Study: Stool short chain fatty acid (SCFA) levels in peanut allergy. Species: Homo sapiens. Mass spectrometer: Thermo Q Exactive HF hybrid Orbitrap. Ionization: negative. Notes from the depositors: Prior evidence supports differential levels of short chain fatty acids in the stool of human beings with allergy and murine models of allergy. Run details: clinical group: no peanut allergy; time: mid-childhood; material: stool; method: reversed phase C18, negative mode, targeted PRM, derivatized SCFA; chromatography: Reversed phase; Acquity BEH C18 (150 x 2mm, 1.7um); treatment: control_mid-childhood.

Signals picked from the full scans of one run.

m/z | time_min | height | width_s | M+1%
189.087 | 4.18 | 1.3e4 | 3 | -
155.009 | 4.18 | 1.1e4 | 3 | -
191.019 | 4.19 | 4.0e4 | 251 | -
174.886 | 4.19 | 3.9e4 | 21 | -
211.830 | 4.19 | 2.0e4 | 14 | -
161.849 | 4.19 | 1.6e4 | 9 | -
311.852 | 4.19 | 1.5e4 | 9 | -
277.877 | 4.19 | 1.5e4 | 16 | -
210.940 | 4.19 | 1.4e4 | 13 | -
157.086 | 4.19 | 1.3e4 | 4 | -
324.859 | 4.19 | 1.2e4 | 10 | -
330.899 | 4.19 | 1.2e4 | 2 | -
443.831 | 4.19 | 1.2e4 | 4 | -
199.007 | 4.19 | 1.1e4 | 3 | -
293.885 | 4.19 | 1.1e4 | 4 | -
361.873 | 4.19 | 1.1e4 | 2 | -
309.870 | 4.19 | 2.0e4 | 18 | -
253.955 | 4.19 | 1.8e4 | 14 | -
244.851 | 4.19 | 1.7e4 | 13 | -
154.050 | 4.19 | 1.2e4 | 3 | -
335.891 | 4.19 | 1.1e4 | 3 | -
177.844 | 4.20 | 2.8e4 | 15 | -
219.862 | 4.20 | 1.7e4 | 10 | -
267.893 | 4.20 | 1.4e4 | 7 | -
154.014 | 4.20 | 1.4e4 | 10 | -
309.880 | 4.20 | 1.2e4 | 3 | -
171.077 | 4.20 | 1.2e4 | 2 | -
198.885 | 4.21 | 2.5e4 | 18 | -
259.861 | 4.21 | 1.6e4 | 16 | -
252.916 | 4.21 | 1.4e4 | 4 | -
230.078 | 4.21 | 1.1e4 | 2 | -
184.889 | 4.21 | 1.1e4 | 4 | -
255.867 | 4.21 | 3.1e4 | 17 | -
271.879 | 4.21 | 1.5e4 | 6 | -
273.877 | 4.22 | 1.7e4 | 12 | -
190.975 | 4.22 | 1.7e4 | 5 | -
319.116 | 4.22 | 1.4e4 | 2 | -
252.903 | 4.22 | 1.4e4 | 13 | -
179.093 | 4.22 | 1.3e4 | 5 | -
261.851 | 4.23 | 4.5e4 | 15 | -
213.887 | 4.23 | 1.5e4 | 13 | -
275.874 | 4.23 | 1.5e4 | 10 | -
153.077 | 4.23 | 1.4e4 | 3 | -
158.892 | 4.23 | 1.2e4 | 3 | -
166.014 | 4.23 | 1.1e4 | 3 | -
183.067 | 4.24 | 1.4e4 | 2 | -
300.902 | 4.24 | 1.3e4 | 3 | -
209.935 | 4.24 | 1.8e4 | 18 | -
198.808 | 4.24 | 1.8e4 | 16 | -
247.924 | 4.25 | 2.2e4 | 17 | -
265.058 | 4.25 | 1.9e4 | 7 | -
153.932 | 4.25 | 1.5e4 | 8 | -
307.891 | 4.25 | 1.1e4 | 1 | -
280.069 | 4.25 | 1.9e4 | 3 | -
294.953 | 4.25 | 1.9e4 | 22 | -
174.051 | 4.25 | 1.6e4 | 2 | -
215.093 | 4.26 | 1.2e4 | 4 | -
172.036 | 4.26 | 1.4e4 | 4 | -
232.926 | 4.26 | 1.4e4 | 2 | -
292.069 | 4.26 | 1.3e4 | 3 | -
186.043 | 4.27 | 1.7e4 | 5 | -
181.036 | 4.27 | 1.5e4 | 4 | -
268.880 | 4.27 | 1.4e4 | 4 | -
176.883 | 4.27 | 1.4e4 | 2 | -
190.881 | 4.27 | 1.3e4 | 5 | -
218.947 | 4.27 | 1.3e4 | 5 | -
335.111 | 4.27 | 1.4e4 | 2 | -
270.084 | 4.27 | 1.3e4 | 2 | -
291.884 | 4.28 | 1.7e4 | 12 | -
349.938 | 4.28 | 1.7e4 | 10 | -
200.880 | 4.28 | 1.1e4 | 2 | -
156.987 | 4.28 | 1.5e4 | 2 | -
316.948 | 4.29 | 1.7e4 | 18 | -
266.883 | 4.29 | 1.5e4 | 12 | -
209.926 | 4.29 | 1.2e4 | 2 | -
174.051 | 4.29 | 1.6e4 | 2 | -
284.100 | 4.29 | 1.4e4 | 2 | -
332.111 | 4.29 | 1.3e4 | 2 | -
202.928 | 4.29 | 1.2e4 | 3 | -
285.084 | 4.29 | 1.2e4 | 3 | -
252.916 | 4.30 | 1.6e4 | 3 | -
303.085 | 4.30 | 1.3e4 | 4 | -
196.811 | 4.30 | 1.2e4 | 1 | -
228.099 | 4.30 | 1.4e4 | 4 | -
283.068 | 4.30 | 1.2e4 | 7 | -
172.036 | 4.31 | 1.7e4 | 8 | -
225.089 | 4.31 | 1.2e4 | 2 | -
161.056 | 4.31 | 1.9e4 | 14 | -
199.038 | 4.31 | 1.7e4 | 3 | -
183.934 | 4.31 | 1.4e4 | 6 | -
166.013 | 4.31 | 1.3e4 | 3 | -
186.044 | 4.32 | 2.0e4 | 2 | -
177.030 | 4.32 | 1.4e4 | 3 | -
215.042 | 4.32 | 1.4e4 | 2 | -
173.023 | 4.32 | 1.3e4 | 6 | -
154.942 | 4.32 | 1.3e4 | 3 | -
158.071 | 4.33 | 1.5e4 | 5 | -
150.030 | 4.33 | 1.4e4 | 1 | -
310.079 | 4.33 | 1.3e4 | 3 | -
194.076 | 4.33 | 1.2e4 | 2 | -
179.022 | 4.33 | 1.4e4 | 3 | -
233.104 | 4.33 | 1.3e4 | 2 | -
167.836 | 4.34 | 3.3e4 | 16 | -
215.079 | 4.34 | 1.4e4 | 2 | -
169.833 | 4.34 | 2.2e4 | 16 | -
237.897 | 4.34 | 1.5e4 | 3 | -
213.967 | 4.34 | 1.2e4 | 3 | -
283.068 | 4.35 | 1.5e4 | 2 | -
156.077 | 4.35 | 1.4e4 | 3 | -
273.953 | 4.35 | 1.3e4 | 2 | -
310.858 | 4.35 | 1.3e4 | 1 | -
190.975 | 4.35 | 1.1e4 | 2 | -
161.056 | 4.36 | 1.5e4 | 1 | -
232.926 | 4.36 | 1.4e4 | 3 | -
166.013 | 4.36 | 1.4e4 | 2 | -
163.897 | 4.37 | 2.2e4 | 18 | -
322.887 | 4.37 | 1.3e4 | 3 | -
186.855 | 4.37 | 1.3e4 | 2 | -
171.077 | 4.37 | 1.5e4 | 8 | -
188.067 | 4.38 | 1.6e4 | 6 | -
188.887 | 4.38 | 1.5e4 | 3 | -
157.011 | 4.38 | 1.4e4 | 4 | -
202.928 | 4.39 | 1.4e4 | 2 | -
271.068 | 4.39 | 1.5e4 | 2 | -
161.055 | 4.40 | 1.5e4 | 2 | -
163.027 | 4.40 | 1.7e4 | 14 | -
228.099 | 4.40 | 1.6e4 | 2 | -
235.095 | 4.40 | 1.5e4 | 4 | -
155.009 | 4.41 | 2.8e4 | 30 | -
267.100 | 4.41 | 1.6e4 | 2 | -
284.100 | 4.41 | 1.6e4 | 2 | -
182.921 | 4.41 | 2.5e4 | 2 | -
188.067 | 4.41 | 2.1e4 | 3 | -
161.055 | 4.41 | 1.7e4 | 3 | -
295.080 | 4.41 | 1.5e4 | 3 | -
273.953 | 4.41 | 1.4e4 | 3 | -
288.937 | 4.42 | 1.8e4 | 3 | -
194.076 | 4.42 | 1.8e4 | 5 | -
217.049 | 4.42 | 1.7e4 | 4 | -
320.100 | 4.42 | 1.6e4 | 10 | -
212.983 | 4.43 | 2.0e4 | 20 | -
347.111 | 4.43 | 1.4e4 | 4 | -
162.049 | 4.43 | 1.8e4 | 3 | -
294.121 | 4.43 | 1.7e4 | 2 | -
195.060 | 4.43 | 1.6e4 | 2 | -
285.084 | 4.44 | 1.5e4 | 4 | -
182.921 | 4.44 | 2.2e4 | 9 | -
153.868 | 4.44 | 1.7e4 | 11 | -
282.111 | 4.44 | 2.0e4 | 5 | -
315.121 | 4.44 | 1.6e4 | 4 | -
268.095 | 4.44 | 1.6e4 | 2 | -
182.047 | 4.44 | 1.5e4 | 4 | -
187.035 | 4.45 | 1.4e4 | 2 | -
312.084 | 4.45 | 2.3e4 | 24 | -
158.071 | 4.45 | 1.6e4 | 6 | -
203.068 | 4.46 | 2.1e4 | 4 | -
329.101 | 4.46 | 1.9e4 | 6 | -
313.106 | 4.46 | 1.8e4 | 7 | -
190.081 | 4.46 | 1.8e4 | 5 | -
161.056 | 4.46 | 2.2e4 | 3 | -
188.067 | 4.46 | 2.2e4 | 2 | -
151.070 | 4.46 | 1.9e4 | 1 | -
202.047 | 4.46 | 1.9e4 | 2 | -
265.106 | 4.47 | 2.0e4 | 4 | -
274.106 | 4.47 | 1.9e4 | 4 | -
236.068 | 4.47 | 1.9e4 | 5 | -
318.096 | 4.47 | 1.6e4 | 6 | -
199.072 | 4.47 | 1.9e4 | 13 | -
272.090 | 4.47 | 1.7e4 | 1 | -
208.934 | 4.47 | 2.1e4 | 2 | -
192.060 | 4.48 | 1.7e4 | 3 | -
161.056 | 4.48 | 2.2e4 | 1 | -
215.078 | 4.48 | 2.1e4 | 11 | -
188.082 | 4.48 | 1.5e4 | 2 | -
188.067 | 4.49 | 2.5e4 | 1 | -
283.105 | 4.49 | 2.1e4 | 4 | -
151.014 | 4.49 | 4.0e4 | 44 | -
251.090 | 4.49 | 2.0e4 | 9 | -
270.100 | 4.49 | 1.8e4 | 3 | -
245.045 | 4.49 | 1.7e4 | 3 | -
228.099 | 4.49 | 1.6e4 | 5 | -
310.080 | 4.49 | 1.4e4 | 3 | -
216.937 | 4.49 | 1.4e4 | 3 | -
217.050 | 4.50 | 2.1e4 | 4 | -
267.110 | 4.50 | 2.0e4 | 7 | -
152.001 | 4.50 | 1.7e4 | 4 | -
202.083 | 4.50 | 1.7e4 | 5 | -
258.064 | 4.50 | 1.7e4 | 2 | -
218.078 | 4.50 | 1.6e4 | 2 | -
181.025 | 4.50 | 1.4e4 | 2 | -
237.930 | 4.50 | 1.8e4 | 2 | -
195.060 | 4.50 | 1.6e4 | 4 | -
219.100 | 4.51 | 1.7e4 | 2 | -
313.106 | 4.51 | 1.6e4 | 2 | -
158.056 | 4.51 | 3.7e4 | 2 | -
172.036 | 4.51 | 1.9e4 | 5 | -
206.104 | 4.51 | 1.7e4 | 2 | -
208.934 | 4.51 | 1.7e4 | 1 | -
153.868 | 4.51 | 1.5e4 | 2 | -
188.067 | 4.51 | 2.1e4 | 2 | -
226.927 | 4.51 | 1.7e4 | 2 | -
198.997 | 4.51 | 1.7e4 | 4 | -
248.900 | 4.52 | 1.8e4 | 2 | -
288.937 | 4.52 | 1.5e4 | 2 | -
171.031 | 4.54 | 2.3e4 | 18 | -
199.073 | 4.54 | 1.9e4 | 5 | -
242.078 | 4.55 | 3.1e4 | 61 | -
156.077 | 4.55 | 2.2e4 | 12 | -
221.079 | 4.55 | 1.9e4 | 6 | -
169.036 | 4.55 | 1.8e4 | 5 | -
173.020 | 4.56 | 3.4e4 | 32 | -
350.147 | 4.56 | 2.9e4 | 5 | -
256.069 | 4.56 | 2.0e4 | 16 | -
190.020 | 4.56 | 2.0e4 | 6 | -
208.934 | 4.56 | 2.0e4 | 7 | -
196.036 | 4.56 | 4.5e4 | 44 | -
181.036 | 4.56 | 2.9e4 | 46 | -
163.027 | 4.56 | 2.3e4 | 15 | -
294.121 | 4.56 | 1.9e4 | 4 | -
271.069 | 4.56 | 1.9e4 | 8 | -
183.077 | 4.56 | 1.8e4 | 2 | -
333.132 | 4.56 | 1.7e4 | 3 | -
218.946 | 4.56 | 1.9e4 | 6 | -
160.014 | 4.57 | 1.9e4 | 15 | -
179.022 | 4.57 | 1.9e4 | 5 | -
181.061 | 4.58 | 4.0e4 | 53 | -
173.023 | 4.58 | 2.1e4 | 18 | -
218.034 | 4.58 | 2.8e4 | 45 | -
172.036 | 4.58 | 2.1e4 | 2 | -
324.095 | 4.58 | 2.1e4 | 8 | -
225.055 | 4.58 | 2.0e4 | 6 | -
360.107 | 4.58 | 2.0e4 | 3 | -
291.085 | 4.59 | 4.1e4 | 47 | -
306.085 | 4.59 | 3.2e4 | 36 | -
285.084 | 4.59 | 2.4e4 | 14 | -
209.018 | 4.59 | 2.1e4 | 21 | -
158.056 | 4.59 | 4.5e4 | 9 | -
200.023 | 4.59 | 4.5e4 | 34 | -
151.025 | 4.59 | 4.2e4 | 44 | -
220.072 | 4.59 | 4.1e4 | 42 | -
253.058 | 4.59 | 4.1e4 | 32 | -
163.025 | 4.59 | 3.8e4 | 20 | -
229.058 | 4.59 | 3.7e4 | 48 | -
188.067 | 4.59 | 3.5e4 | 6 | -
333.096 | 4.59 | 3.1e4 | 35 | -
280.069 | 4.59 | 3.1e4 | 43 | -
193.036 | 4.59 | 3.1e4 | 60 | -
204.041 | 4.59 | 3.0e4 | 11 | -
174.051 | 4.59 | 2.9e4 | 17 | -
236.068 | 4.59 | 2.9e4 | 24 | -
270.085 | 4.59 | 2.8e4 | 35 | -
258.064 | 4.59 | 2.8e4 | 6 | -
295.105 | 4.59 | 2.7e4 | 3 | -
310.116 | 4.59 | 2.7e4 | 11 | -
292.069 | 4.59 | 2.7e4 | 10 | -
206.104 | 4.59 | 2.6e4 | 58 | -
329.101 | 4.59 | 2.6e4 | 7 | -
206.033 | 4.59 | 2.6e4 | 21 | -
243.089 | 4.59 | 2.5e4 | 6 | -
218.057 | 4.59 | 2.4e4 | 18 | -
302.090 | 4.59 | 2.4e4 | 8 | -
254.078 | 4.59 | 2.4e4 | 14 | -
205.036 | 4.59 | 2.3e4 | 5 | -
297.111 | 4.59 | 2.3e4 | 4 | -
283.068 | 4.59 | 2.2e4 | 20 | -
151.070 | 4.59 | 2.2e4 | 4 | -
277.069 | 4.59 | 2.2e4 | 4 | -
315.085 | 4.59 | 2.1e4 | 4 | -
259.084 | 4.59 | 2.1e4 | 2 | -
202.083 | 4.59 | 2.0e4 | 4 | -
194.093 | 4.60 | 2.0e4 | 24 | -
178.081 | 4.60 | 1.8e4 | 4 | -
199.073 | 4.60 | 2.5e4 | 7 | -
228.062 | 4.60 | 4.2e4 | 38 | -
265.058 | 4.60 | 2.6e4 | 20 | -
161.055 | 4.60 | 2.6e4 | 4 | -
322.116 | 4.60 | 2.0e4 | 9 | -
182.093 | 4.60 | 2.0e4 | 5 | -
212.983 | 4.60 | 2.0e4 | 4 | -
271.105 | 4.60 | 2.0e4 | 8 | -
190.888 | 4.60 | 1.7e4 | 2 | -
356.112 | 4.60 | 1.6e4 | 2 | -
279.085 | 4.61 | 3.7e4 | 51 | -
206.076 | 4.61 | 2.1e4 | 4 | -
195.060 | 4.61 | 1.9e4 | 5 | -
152.001 | 4.61 | 1.7e4 | 6 | -
282.085 | 4.61 | 4.6e4 | 47 | -
299.090 | 4.61 | 2.9e4 | 23 | -
215.079 | 4.61 | 2.6e4 | 3 | -
257.958 | 4.61 | 2.2e4 | 27 | -
228.099 | 4.61 | 2.0e4 | 4 | -
192.060 | 4.61 | 1.9e4 | 6 | -
175.027 | 4.62 | 3.3e4 | 73 | -
163.070 | 4.62 | 2.1e4 | 3 | -
216.830 | 4.62 | 1.8e4 | 2 | -
226.050 | 4.62 | 1.8e4 | 5 | -
294.085 | 4.63 | 4.7e4 | 45 | -
255.074 | 4.63 | 4.5e4 | 48 | -
216.062 | 4.63 | 3.5e4 | 42 | -
252.110 | 4.63 | 3.5e4 | 64 | -
150.030 | 4.63 | 3.3e4 | 46 | -
210.063 | 4.63 | 3.3e4 | 43 | -
265.106 | 4.63 | 2.4e4 | 9 | -
203.076 | 4.63 | 1.9e4 | 3 | -
349.127 | 4.63 | 1.9e4 | 4 | -
289.937 | 4.64 | 2.0e4 | 4 | -
287.126 | 4.64 | 1.8e4 | 2 | -
243.074 | 4.64 | 4.1e4 | 45 | -
330.096 | 4.64 | 2.4e4 | 4 | -
295.080 | 4.64 | 2.3e4 | 7 | -
202.047 | 4.64 | 2.0e4 | 4 | -
170.870 | 4.64 | 1.9e4 | 3 | -
186.025 | 4.64 | 1.9e4 | 5 | -
262.058 | 4.64 | 1.9e4 | 7 | -
246.063 | 4.65 | 4.6e4 | 59 | -
183.040 | 4.65 | 4.4e4 | 28 | -
222.052 | 4.65 | 3.3e4 | 58 | -
331.116 | 4.65 | 3.3e4 | 42 | -
188.067 | 4.65 | 3.1e4 | 3 | -
268.069 | 4.65 | 3.1e4 | 46 | -
255.110 | 4.65 | 2.3e4 | 5 | -
190.081 | 4.65 | 2.3e4 | 8 | -
227.105 | 4.65 | 2.0e4 | 3 | -
195.002 | 4.65 | 1.9e4 | 2 | -
164.035 | 4.65 | 1.7e4 | 2 | -
313.117 | 4.65 | 1.7e4 | 2 | -
269.089 | 4.65 | 4.0e4 | 50 | -
272.079 | 4.65 | 3.6e4 | 41 | -
167.065 | 4.65 | 3.2e4 | 41 | -
215.079 | 4.65 | 2.8e4 | 2 | -
161.055 | 4.65 | 2.5e4 | 7 | -
171.077 | 4.65 | 2.4e4 | 11 | -
318.096 | 4.65 | 2.4e4 | 17 | -
216.830 | 4.65 | 2.2e4 | 3 | -
295.105 | 4.65 | 2.1e4 | 3 | -
235.047 | 4.65 | 2.0e4 | 3 | -
325.117 | 4.65 | 1.8e4 | 3 | -
281.089 | 4.66 | 3.3e4 | 71 | -
163.009 | 4.66 | 3.2e4 | 61 | -
228.052 | 4.66 | 2.5e4 | 5 | -
171.957 | 4.66 | 2.2e4 | 5 | -
292.069 | 4.66 | 2.2e4 | 2 | -
246.886 | 4.66 | 2.1e4 | 8 | -
172.036 | 4.66 | 2.1e4 | 3 | -
225.055 | 4.66 | 1.8e4 | 2 | -
219.100 | 4.66 | 1.7e4 | 3 | -
290.854 | 4.66 | 1.6e4 | 2 | -
320.100 | 4.67 | 2.6e4 | 22 | -
241.058 | 4.68 | 4.2e4 | 36 | -
199.073 | 4.68 | 3.5e4 | 3 | -
281.101 | 4.68 | 2.7e4 | 23 | -
203.034 | 4.68 | 2.5e4 | 9 | -
340.117 | 4.68 | 2.4e4 | 2 | -
279.074 | 4.68 | 2.4e4 | 18 | -
218.946 | 4.68 | 2.1e4 | 8 | -
335.111 | 4.69 | 3.1e4 | 39 | -
214.039 | 4.69 | 2.3e4 | 23 | -
228.099 | 4.69 | 2.0e4 | 12 | -
236.926 | 4.69 | 1.8e4 | 3 | -
158.056 | 4.69 | 4.2e4 | 1 | -
194.076 | 4.69 | 2.3e4 | 15 | -
312.095 | 4.69 | 2.2e4 | 25 | -
299.100 | 4.69 | 2.0e4 | 4 | -
238.058 | 4.70 | 3.4e4 | 42 | -
352.854 | 4.70 | 2.1e4 | 4 | -
153.049 | 4.70 | 4.2e4 | 61 | -
308.100 | 4.70 | 4.1e4 | 45 | -
175.025 | 4.70 | 3.9e4 | 38 | -
226.047 | 4.70 | 3.7e4 | 45 | -
273.074 | 4.70 | 3.4e4 | 75 | -
313.106 | 4.70 | 3.3e4 | 54 | -
310.106 | 4.70 | 2.9e4 | 16 | -
347.111 | 4.70 | 2.7e4 | 17 | -
188.082 | 4.70 | 2.5e4 | 16 | -
217.050 | 4.70 | 2.4e4 | 11 | -
342.132 | 4.70 | 2.4e4 | 3 | -
320.111 | 4.70 | 2.4e4 | 30 | -
183.077 | 4.70 | 2.3e4 | 6 | -
243.089 | 4.70 | 2.1e4 | 6 | -
171.077 | 4.70 | 2.1e4 | 5 | -
192.060 | 4.70 | 2.0e4 | 4 | -
333.132 | 4.70 | 1.9e4 | 4 | -
319.116 | 4.71 | 3.8e4 | 61 | -
332.112 | 4.71 | 3.2e4 | 68 | -
323.111 | 4.71 | 2.6e4 | 43 | -
258.064 | 4.71 | 2.5e4 | 6 | -
326.101 | 4.71 | 2.3e4 | 6 | -
163.070 | 4.71 | 2.2e4 | 4 | -
322.116 | 4.71 | 2.1e4 | 5 | -
158.056 | 4.71 | 3.5e4 | 1 | -
215.079 | 4.71 | 3.0e4 | 28 | -
227.105 | 4.71 | 2.1e4 | 2 | -
277.094 | 4.71 | 2.1e4 | 9 | -
212.983 | 4.71 | 2.0e4 | 5 | -
188.912 | 4.72 | 3.5e4 | 44 | -
199.073 | 4.72 | 3.6e4 | 4 | -
321.095 | 4.72 | 3.2e4 | 61 | -
161.056 | 4.72 | 3.0e4 | 8 | -
231.052 | 4.72 | 2.9e4 | 25 | -
226.058 | 4.72 | 2.8e4 | 20 | -
